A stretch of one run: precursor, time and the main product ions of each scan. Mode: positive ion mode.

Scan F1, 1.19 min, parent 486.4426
LOW: 367.0345, 469.0750 | MID: 242.0123, 269.0426, 271.9911, 287.0210, 287.2194, 287.9810, 289.8997, 343.9724, 368.0947, 370.9553, 385.0821, 387.9680, 468.0355 | HIGH: 269.9778, 270.9747, 286.0548, 369.0101, 387.0182 | TOP: 369.9354, 386.0057

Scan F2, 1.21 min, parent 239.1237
MID: 100.1026, 101.1126, 150.0217, 151.9906, 153.0003, 181.0122, 182.1466, 192.0053, 192.8957, 194.9408, 203.0923, 206.8032, 207.0657, 214.8967, 216.8741 | HIGH: 139.0217, 159.0010, 207.8752 | TOP: 141.0127, 219.0505, 220.0411, 221.0139

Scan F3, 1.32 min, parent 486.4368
MID: 242.0240, 269.0164, 287.9866, 366.9927, 367.7746, 368.1283, 370.9507, 385.0078, 385.4512, 387.9440, 448.9632, 467.0301, 468.0550, 468.9823 | HIGH: 269.9710, 270.9632, 286.0355, 286.9938, 368.9668, 387.0263 | TOP: 369.9865, 385.9695

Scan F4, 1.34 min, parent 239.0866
MID: 161.9721, 162.9015, 164.0119, 174.9778, 176.9623, 179.0582, 182.8967, 191.0013, 195.0215, 222.0491 | HIGH: 121.0725, 132.9641, 140.9904, 178.0907, 181.9747, 193.0070, 205.0471, 209.0031, 228.9834 | TOP: 219.1327, 220.0469, 221.0112

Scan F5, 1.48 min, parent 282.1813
MID: 149.1118, 153.1001, 191.1580, 206.0633, 220.0635, 221.0102, 234.0478, 235.0432, 245.1871, 246.0384, 248.1370, 250.0324 | HIGH: 135.1027, 163.1655, 249.0033, 262.0844, 264.0530 | TOP: 180.0216, 205.0064, 247.1917, 263.0751, 265.1882

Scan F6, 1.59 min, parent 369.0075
MID: 119.0018, 145.0767, 147.0201, 191.0525, 194.1171, 195.0289, 235.0723, 304.9945, 307.0228, 325.1032, 332.0339, 332.9444, 348.9825, 353.8889 | HIGH: 192.0270, 193.0326, 339.0657, 351.0806, 352.1067 | TOP: 198.9671, 338.0253, 350.1008

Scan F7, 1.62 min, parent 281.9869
MID: 123.1285, 135.1787, 151.0722, 152.9920, 179.1203, 221.1073 | HIGH: 125.0700, 163.1406, 181.0521, 220.0693, 245.1854, 245.9331, 249.0330, 260.0242, 262.0405, 264.0295, 278.0089 | TOP: 179.9855, 205.0536, 247.2329, 263.1382, 265.1823

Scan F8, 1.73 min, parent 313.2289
HIGH: 103.0842, 121.0830, 135.1675, 137.1323, 149.9837, 159.0905, 163.0193, 180.0297, 180.9530, 218.9280, 231.0741, 239.1166, 254.2103, 267.9213, 274.9834, 277.0251, 280.1266, 295.9866, 297.0724 | TOP: 293.0914, 294.0265, 295.0355

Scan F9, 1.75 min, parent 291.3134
LOW: 151.0263, 165.0207, 194.0358, 227.9605 | MID: 163.0083, 167.0043, 205.0518, 213.0621, 220.9454, 226.0485, 227.0567, 231.0691, 245.0639, 249.1095, 255.1119, 261.1321, 272.0735, 274.0145 | HIGH: 123.0480, 193.0043, 194.9513 | TOP: 273.0342

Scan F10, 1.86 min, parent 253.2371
MID: 139.0836, 162.9281, 167.1988, 176.8749, 179.0208, 193.8337, 205.0045, 243.0222 | HIGH: 167.0433, 197.0142, 206.0162, 207.1046, 208.0627, 208.9915, 210.9037, 215.1416, 222.9666, 233.1891, 235.0420, 235.9588 | TOP: 232.9970, 234.0862

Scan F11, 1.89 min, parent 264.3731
LOW: 146.1158, 148.8968, 152.1154, 162.9523, 175.0491, 201.9712, 202.9279, 216.9697, 218.0792, 219.1182, 219.9703, 227.0298, 231.0301, 232.0165, 234.9289, 240.9856, 243.9636, 247.9375 | MID: 246.9434 | HIGH: 178.0089, 245.1264 | TOP: 246.0115

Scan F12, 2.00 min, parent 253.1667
MID: 173.1179, 199.7727, 208.8646, 210.9276, 217.0036, 228.9821, 236.1116 | HIGH: 104.1372, 149.0849, 151.0731, 191.8563, 193.0544, 203.0789, 204.9914, 205.9960, 207.1266, 230.9695, 236.9838 | TOP: 167.1303, 233.0826, 234.1194, 235.1180

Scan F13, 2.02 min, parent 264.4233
LOW: 121.1235, 163.0002, 177.0502, 178.9896, 185.0217, 187.0263, 189.1088, 190.9445, 199.1449, 203.0336, 206.9875, 217.0965, 219.9465, 234.9637, 235.1523, 244.0608, 253.0531 | MID: 245.0336, 245.2807 | HIGH: 178.0272, 247.0086 | TOP: 246.0219

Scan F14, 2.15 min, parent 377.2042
LOW: 146.9594, 162.9424, 244.9290, 245.9812, 269.0542, 315.0618, 323.0923, 343.0729, 372.8968 | MID: 178.9917, 185.9171, 187.1156, 196.9671, 215.9885, 325.0910, 332.0471, 332.8568 | HIGH: 184.9597, 331.0076, 360.0275 | TOP: 214.9601, 359.0470

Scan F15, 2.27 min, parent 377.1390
LOW: 202.0167, 203.9905, 251.0847, 289.9907, 293.2144, 311.3206, 312.0218, 321.0611, 328.9244, 332.0266, 348.0146, 360.2047 | MID: 178.9382, 196.9883, 215.9783, 331.0291, 346.9739, 358.1281, 360.0252 | HIGH: 184.9689 | TOP: 214.9558, 358.9979

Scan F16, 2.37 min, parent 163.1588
MID: 143.8610 | HIGH: 133.9904, 134.8964 | TOP: 142.9426, 145.0753, 160.8902

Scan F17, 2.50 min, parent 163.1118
LOW: 145.1875 | MID: 116.9536 | HIGH: 160.9272 | TOP: 116.0414, 135.0531, 142.8759, 143.1183

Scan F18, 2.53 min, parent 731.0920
MID: 383.9918, 417.1165, 502.1802, 594.9008, 597.8455, 598.9041, 667.6048, 668.9446, 669.1453, 673.9100, 713.2286 | HIGH: 578.8706, 659.9583, 668.0447, 690.7220, 692.9698, 694.9652, 695.9803, 710.9828, 712.8057 | TOP: 377.0083, 693.7881

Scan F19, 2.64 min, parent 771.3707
LOW: 563.0369, 598.0406, 707.1840, 732.9312 | MID: 398.0705, 455.0931, 524.0673, 542.0712, 553.0959, 581.0486, 582.0766, 599.0306, 600.0581, 723.1490, 725.1425, 726.1248, 736.1437, 743.1438, 751.1774 | HIGH: 735.1129, 754.1222 | TOP: 753.1511

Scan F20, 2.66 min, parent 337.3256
MID: 107.0282, 121.0610, 145.0972, 160.1092, 162.9720, 166.9240, 180.9680, 199.0168, 219.8969, 239.9765, 245.1468, 277.0563, 283.0162, 291.0613, 300.0256, 301.0170, 308.0258, 321.1476 | HIGH: 318.1296 | TOP: 139.0321, 319.0823, 320.0364

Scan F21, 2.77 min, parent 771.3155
LOW: 536.0662, 542.0441, 553.0868, 600.0364, 726.2134 | MID: 398.0770, 455.0616, 524.0834, 581.0265, 582.0450, 598.1143, 599.0669, 627.0659, 723.1976, 725.1528, 733.1635, 736.1537, 743.1446, 751.1080 | HIGH: 735.1440, 754.0936 | TOP: 753.1427

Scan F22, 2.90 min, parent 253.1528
HIGH: 111.1255, 119.1154, 173.8655, 178.1197, 179.1499, 181.0163, 194.0392, 204.9569, 205.0917, 215.0276, 217.0167, 219.9597, 222.2733, 222.9405, 224.1260, 235.0177 | TOP: 192.0177, 203.0025, 206.0637, 228.8970, 233.0956, 234.0391

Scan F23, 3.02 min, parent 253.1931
MID: 187.0840, 234.1498 | HIGH: 177.0498, 180.0009, 189.9701, 190.9923, 192.0058, 193.9280, 203.9907, 209.0506, 215.0302, 217.1055, 218.0218, 219.9901, 223.0687 | TOP: 193.0335, 203.0479, 205.9517, 233.0236, 234.0426, 235.0366, 251.0635

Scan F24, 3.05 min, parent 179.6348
HIGH: 150.0843, 162.9594 | TOP: 139.0585, 159.8327, 160.0164, 160.8964

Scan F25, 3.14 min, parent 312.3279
LOW: 162.0164, 175.0387, 176.0374, 189.0347, 192.0479, 205.9844, 252.9528, 253.9071, 267.0969, 280.8975, 281.9448, 282.9606, 292.9943, 293.9325, 294.1412, 295.0823 | MID: 117.0754, 146.1417, 178.0186 | TOP: 145.0318, 177.0077, 187.9932

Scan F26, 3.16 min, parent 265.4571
LOW: 170.0218, 175.9880, 178.1977, 192.1195, 193.9904, 197.9355, 203.1046, 218.1344, 220.9497, 229.0359, 230.9725, 245.0664, 248.1163, 248.9278, 254.0174, 260.2101 | MID: 219.0571, 223.0552, 246.0221, 247.9485 | HIGH: 247.0203 | TOP: 191.0543

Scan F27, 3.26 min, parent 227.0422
LOW: 105.0958, 107.0844, 121.1318, 131.0608, 137.0200, 147.1155, 152.9769, 165.0548, 171.0229, 207.0194, 210.0552 | MID: 109.1129, 111.0788, 119.0839, 135.0997, 139.0562, 173.0882 | HIGH: 145.1029, 163.1106, 181.1135, 191.0440 | TOP: 209.0741

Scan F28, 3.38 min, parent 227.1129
LOW: 105.0706, 107.0637, 109.0988, 119.0881, 121.0845, 125.0893, 131.0970, 139.0820, 149.1026, 153.0219, 185.0671, 199.0618, 206.9919, 210.0013 | MID: 135.1180, 137.0762, 145.0977, 163.1109, 173.0632 | HIGH: 181.0936, 191.0544 | TOP: 209.0673

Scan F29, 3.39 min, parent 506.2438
MID: 236.9964, 237.9972, 261.9319, 263.0499, 281.0605, 283.1357, 299.0498, 407.9488, 419.0934, 445.0667, 463.1205, 470.0852, 478.1262 | HIGH: 235.9770, 280.0350, 282.0060, 389.9498, 444.1469, 462.1113, 487.1018 | TOP: 488.0486, 489.0821

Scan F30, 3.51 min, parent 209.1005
LOW: 140.9542 | MID: 105.0874, 107.1012, 109.1081, 117.1563, 119.0491, 125.0649, 127.0580, 131.1276, 139.1333, 147.0535, 149.0804, 150.9803, 181.0607, 189.0478, 189.9505, 192.0099 | HIGH: 135.0756, 173.0872 | TOP: 145.0560, 163.1154, 191.0956

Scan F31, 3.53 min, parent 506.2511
MID: 262.0024, 280.0125, 305.0543, 432.0137, 445.1354, 460.0643, 461.1180, 462.1343, 468.9832, 470.0587, 471.0134, 473.0681, 475.0562, 477.9810 | HIGH: 261.0180, 267.0493, 354.0256, 490.0042 | TOP: 265.0819, 487.0760, 488.0828, 489.1169

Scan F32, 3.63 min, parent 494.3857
LOW: 145.0766, 209.0943, 248.9944, 268.0400, 345.1624, 364.0940, 476.1179, 477.0798 | MID: 344.1422 | HIGH: 363.0991 | TOP: 362.1184

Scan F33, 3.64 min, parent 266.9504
LOW: 111.0280, 124.0531, 135.0647, 138.9590, 163.9973, 164.9590, 181.1157, 188.0532, 217.0193, 218.1779, 222.8655, 235.0222, 248.0360, 249.2042, 249.9281 | MID: 229.1031, 247.0207 | HIGH: 104.1268, 163.0097, 175.0363, 248.9928 | TOP: 231.0214

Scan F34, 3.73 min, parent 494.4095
LOW: 163.1236, 209.0443, 210.1154, 249.0752, 267.0504, 267.9685, 345.1209, 364.1836, 374.0310, 475.0364, 477.1445 | MID: 344.1621, 476.1111 | HIGH: 363.1115 | TOP: 362.1343

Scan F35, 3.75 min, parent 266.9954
MID: 135.0827, 147.0545, 153.0211, 161.0734, 163.0459, 187.1100, 193.1262, 201.0742, 202.9467, 203.1691, 208.9693, 211.0656, 217.0695, 219.0957, 229.0519, 230.0577, 235.0421, 248.1241 | HIGH: 175.0456, 249.0625 | TOP: 231.0520, 247.0332

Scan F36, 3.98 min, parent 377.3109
MID: 147.0975, 198.9943, 206.9888, 214.0661, 247.0612, 251.0046, 300.9941, 316.0368, 328.0553, 330.9741, 332.0915, 342.0964, 361.0346 | HIGH: 150.9861, 152.0085, 200.0361, 249.0591, 357.0956 | TOP: 202.0233, 358.0571, 359.0988, 360.0832

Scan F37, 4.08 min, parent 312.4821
LOW: 117.1339, 146.0380, 148.9966, 174.9878, 181.0572, 205.9931, 264.9271, 269.0916, 275.0222, 280.9628, 294.1347, 296.1151 | MID: 142.0202, 178.0325, 180.0385, 279.0414, 293.0708, 294.0212, 295.0418 | HIGH: 145.0401, 187.9980 | TOP: 177.0185

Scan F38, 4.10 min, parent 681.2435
MID: 267.0073, 376.1112, 413.0815, 435.9984, 454.0814, 636.0836, 647.9672, 660.9896, 661.2160 | HIGH: 329.0166, 353.0990, 373.1241, 374.0606, 435.0683, 643.9734, 644.9761, 646.0797, 663.1512, 664.0343 | TOP: 352.0566, 421.0562, 662.0571

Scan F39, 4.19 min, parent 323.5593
MID: 115.9874, 120.0257, 121.0046, 131.0490, 145.1635, 146.0451, 156.9666, 158.9824, 177.9675, 201.0242, 209.0520, 247.9949, 267.0371, 279.0069, 293.9714, 306.0378 | HIGH: 186.9952, 220.9815, 277.9915, 304.1177, 305.1175 | TOP: 246.9983

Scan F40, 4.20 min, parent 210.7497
MID: 109.1415, 111.0545, 119.1113, 121.0794, 125.0771, 127.0096, 131.0957, 135.0534, 138.9802, 149.1218, 165.0441, 167.0611, 173.0822, 183.1139 | HIGH: 133.1150, 147.0824, 163.1072, 175.0580, 181.0558 | TOP: 145.0702, 191.0445, 193.0466

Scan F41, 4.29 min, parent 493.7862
LOW: 265.0379, 270.2085, 279.9905, 358.2101, 360.1395, 361.0532, 362.2238, 363.1128, 432.2096, 448.3031, 476.1121, 477.3310 | MID: 250.0990, 268.0442, 474.1659, 477.1519 | HIGH: 251.0821, 269.0751, 475.1699 | TOP: 249.0648, 267.0469

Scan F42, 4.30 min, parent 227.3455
LOW: 111.0797, 121.0667, 125.1015, 127.0910, 135.0934, 147.1037, 152.9929, 164.1170, 171.0345, 179.0400, 192.0034, 199.1385 | MID: 119.0732, 139.0919, 149.0711, 173.0351, 210.0670 | HIGH: 145.0893, 163.0998, 181.1137, 191.0668 | TOP: 209.0471

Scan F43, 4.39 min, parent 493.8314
LOW: 227.0531, 250.0248, 265.0172, 266.0002, 268.0905, 273.0539, 363.0950, 378.1012, 404.1874, 430.1230, 464.2619, 478.0948 | MID: 269.0886, 460.1699, 463.1469, 474.1195, 476.1017, 477.1396 | HIGH: 249.0589, 475.0936 | TOP: 251.0993, 267.0864

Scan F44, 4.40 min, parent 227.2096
LOW: 105.1145, 107.0437, 109.0671, 111.0665, 119.1078, 127.0163, 131.0641, 139.0924, 153.0492, 170.9660, 207.0541 | MID: 135.1213, 149.0305, 155.0419, 163.0728, 173.0854, 179.0529, 181.1086, 199.0782 | HIGH: 145.0957, 191.0534 | TOP: 209.0605

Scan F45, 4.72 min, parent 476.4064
LOW: 209.1432, 230.9969, 250.0688, 251.1401, 285.0828, 300.0902, 327.0154, 346.0708, 431.1442, 443.0628, 458.1495, 460.2169 | MID: 345.0966, 457.1590, 459.1530 | HIGH: 249.0622 | TOP: 344.1249

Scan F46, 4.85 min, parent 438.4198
LOW: 127.0635, 187.0295, 188.1559, 209.1185, 212.0736, 232.1350, 262.0219, 263.1630, 348.0534, 396.2838, 419.1631, 420.1152, 421.2273, 422.0539 | MID: 186.0610, 231.0421, 395.1372 | HIGH: 394.1484 | TOP: 230.0275

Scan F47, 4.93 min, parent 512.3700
LOW: 208.9986, 268.1128, 282.9865, 285.0540, 338.0883, 377.9933, 383.1726, 387.1012, 405.1222, 415.0948, 453.1304, 475.1111, 476.0613, 477.0724, 480.7102, 486.0755 | MID: 493.1367, 494.1447, 495.1746, 496.1115 | HIGH: 337.0872 | TOP: 336.0572

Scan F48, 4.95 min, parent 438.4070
LOW: 263.0616 | MID: 186.1043, 209.0438, 211.0356, 213.0390, 239.0880, 261.0575, 262.0347, 274.0471, 277.0442, 392.0623, 393.0990, 395.1632, 401.0979, 402.1142, 412.9501, 422.1207 | HIGH: 394.1497, 420.1115, 421.1382 | TOP: 230.0445, 419.1473

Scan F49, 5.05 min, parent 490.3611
LOW: 145.0195, 177.9824 | MID: 177.0643, 315.0900 | TOP: 314.0543

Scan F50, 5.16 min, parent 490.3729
LOW: 263.0461, 269.0669, 337.0874, 355.1639, 359.0720, 429.1921, 445.0658, 453.2500, 455.1184, 456.0502, 457.0245, 457.2314, 459.1620, 460.0766 | MID: 177.0433, 264.9900, 471.0865, 472.1313, 473.1916, 474.1232 | HIGH: 315.1147 | TOP: 314.0906

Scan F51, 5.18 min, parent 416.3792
LOW: 189.0014, 189.9905, 190.9901, 209.1097, 242.0509, 263.1436, 281.1079, 301.9985, 343.0531, 369.0374, 371.0959, 372.1407, 379.0095, 380.0574, 399.2206, 400.0549 | MID: 385.1538, 397.0973, 398.1427, 399.0640 | HIGH: 241.0452 | TOP: 384.1613

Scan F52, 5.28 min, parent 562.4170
LOW: 166.0042, 181.0269, 246.0973, 258.1083, 337.1363, 345.9803, 366.1095, 545.0465, 546.1908 | MID: 544.1340 | HIGH: 365.0688 | TOP: 364.0829

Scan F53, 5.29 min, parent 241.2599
LOW: 109.1214, 121.0636, 131.1351, 213.1652, 227.1333 | MID: 111.1051, 126.9950, 135.0828, 147.0911, 149.0502, 153.0738, 167.0284, 173.0523, 179.1011, 205.0711 | HIGH: 119.0965, 145.1046, 163.0936, 181.1071 | TOP: 191.0522, 209.0606, 223.0750

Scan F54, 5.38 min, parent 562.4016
LOW: 166.0396, 181.0622, 308.0719, 335.0899, 336.0513, 337.0921, 366.0899, 424.0545, 426.0843, 456.0085, 513.1597, 525.0935, 526.1440, 529.1438, 531.0654, 538.8343, 546.2657 | MID: 543.0873, 545.1805 | HIGH: 365.1126, 544.1458 | TOP: 364.0786

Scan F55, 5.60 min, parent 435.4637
LOW: 277.0270, 291.1669, 309.1714, 319.1099, 335.1537, 363.1752, 419.1136 | MID: 279.0944, 346.1247, 353.1755, 371.2212, 372.1629, 373.1772, 381.1926, 390.2124, 400.1916, 407.2076, 416.2161 | HIGH: 389.2237, 418.1414 | TOP: 399.1820, 417.1698

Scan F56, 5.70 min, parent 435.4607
LOW: 277.0723, 280.1286, 285.1165, 319.1139, 335.2048, 363.1253, 372.1856, 390.1484, 391.1686, 401.1418 | MID: 279.0958, 345.2752, 353.2034, 371.2106, 373.2039, 381.1715, 389.1691, 400.1960, 407.2314, 418.1247 | TOP: 399.1435, 417.1590

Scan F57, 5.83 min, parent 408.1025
LOW: 121.0399 | MID: 119.0858, 139.0706, 180.0826, 182.0453, 191.0488, 256.0814, 335.1659, 343.1479, 361.1542, 363.1722, 371.1298, 372.1555, 376.1830, 388.1292 | HIGH: 181.0604, 199.0961, 209.0532, 278.0796, 391.1254 | TOP: 389.1546, 390.1281

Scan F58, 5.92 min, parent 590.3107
LOW: 331.0156, 346.0574, 347.0929, 357.2109, 366.0591, 374.0880, 407.2561, 418.0399, 436.1781 | MID: 166.0270, 246.1082, 333.0733, 356.1257, 363.0835, 554.1625, 555.1903, 571.1781, 574.1465 | HIGH: 365.0774, 573.1772 | TOP: 364.0654, 572.1558

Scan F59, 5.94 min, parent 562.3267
LOW: 181.0232, 209.1414, 238.0466, 246.0707, 259.0927, 326.0914, 347.1105, 445.1454, 543.2000 | MID: 256.1088, 338.1743, 346.0870, 364.0925, 374.1176, 426.1911, 444.1779, 456.1759, 526.1218, 546.1449 | HIGH: 258.0941, 545.1197 | TOP: 544.1267

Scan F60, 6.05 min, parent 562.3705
LOW: 257.9777, 409.1312, 439.1176, 525.2700 | MID: 181.0229, 324.1686, 335.1894, 346.0380, 365.0919, 398.3415, 426.1952, 446.0909, 526.1421, 543.1393, 546.1019 | HIGH: 246.0617, 445.1434, 545.1599, 560.3250 | TOP: 364.0536, 444.1337, 544.1567

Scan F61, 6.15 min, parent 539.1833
LOW: 209.0319, 231.0528, 312.0728, 314.1611, 414.0876, 418.0914, 419.2390, 435.1385, 497.2451, 519.0869, 520.2622, 521.1647, 522.1421, 522.4081 | MID: 282.0417, 417.1935, 520.0896 | TOP: 281.0612

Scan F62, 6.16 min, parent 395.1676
LOW: 135.0018, 173.0525, 268.1113, 331.1136, 339.0722, 349.0879, 350.0368, 351.1498, 357.0617, 368.3583, 379.1291, 385.0906 | MID: 145.1193, 163.1487, 170.0681, 209.0483, 333.1903, 375.1383, 376.0901 | HIGH: 378.1401 | TOP: 169.0342, 377.1458

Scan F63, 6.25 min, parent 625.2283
LOW: 201.0209, 365.0634, 394.1647, 486.1629, 487.1881, 490.1144 | MID: 364.0966, 460.1346, 461.1732 | HIGH: 489.1108 | TOP: 488.1223

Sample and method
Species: Fungi
Instrument: amaZon X
Study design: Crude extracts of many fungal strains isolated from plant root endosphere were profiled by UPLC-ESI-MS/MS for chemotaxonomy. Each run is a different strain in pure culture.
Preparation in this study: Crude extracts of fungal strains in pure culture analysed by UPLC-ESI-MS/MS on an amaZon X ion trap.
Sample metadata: setting: root endosphere isolate; method: UPLC-ESI-MS/MS, amaZon X; material: crude extract of pure fungal culture
Title: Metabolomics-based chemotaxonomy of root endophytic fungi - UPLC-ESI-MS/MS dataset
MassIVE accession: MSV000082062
